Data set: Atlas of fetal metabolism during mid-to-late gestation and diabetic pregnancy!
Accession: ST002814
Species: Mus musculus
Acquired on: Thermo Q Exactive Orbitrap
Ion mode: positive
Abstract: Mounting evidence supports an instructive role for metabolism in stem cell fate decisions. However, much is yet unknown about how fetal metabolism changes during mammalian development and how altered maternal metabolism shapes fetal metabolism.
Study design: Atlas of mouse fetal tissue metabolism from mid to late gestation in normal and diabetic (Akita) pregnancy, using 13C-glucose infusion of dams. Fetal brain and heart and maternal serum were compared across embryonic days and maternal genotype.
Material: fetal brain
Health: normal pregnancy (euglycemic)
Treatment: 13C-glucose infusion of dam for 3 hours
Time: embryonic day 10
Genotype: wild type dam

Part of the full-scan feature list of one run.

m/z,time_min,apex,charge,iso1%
332.053,13.75,1.2e4,-,-
244.117,13.75,9.9e3,-,-
240.924,13.75,8.0e3,-,-
415.209,13.75,6.2e3,-,-
201.112,13.80,9.6e3,-,-
260.010,13.80,7.9e3,-,-
342.169,13.80,5.5e3,-,-
211.848,13.80,5.5e3,-,-
118.091,13.80,5.3e3,-,-
161.092,13.80,4.6e3,-,-
212.058,13.86,4.3e4,-,-
193.001,13.86,1.0e4,-,-
342.201,13.86,8.4e3,-,-
207.124,13.86,7.2e3,-,-
257.932,13.92,3.0e5,-,-
274.958,13.92,8.5e4,-,-
262.887,13.92,8.0e4,-,-
284.869,13.92,4.8e4,-,-
279.914,13.92,4.6e4,-,-
325.895,13.92,1.2e4,-,-
306.851,13.92,1.2e4,-,-
469.019,13.92,1.1e4,-,-
366.909,13.92,1.0e4,-,-
473.974,13.92,9.6e3,-,-
344.927,13.92,9.0e3,-,-
360.905,13.92,8.6e3,-,-
300.843,13.92,7.7e3,-,-
180.086,13.92,7.0e3,-,-
118.100,13.92,6.1e3,-,-
104.083,13.92,5.1e3,-,-
320.927,13.98,9.0e3,-,-
140.021,14.04,5.9e3,-,-
338.340,14.10,4.3e3,-,-
212.117,14.15,2.0e4,-,-
270.180,14.15,7.9e3,-,-
91.054,14.15,5.1e3,-,-
150.026,14.22,6.2e3,-,-
122.096,14.22,5.5e3,-,-
135.080,14.22,5.3e3,-,-
314.178,14.22,4.8e3,-,-
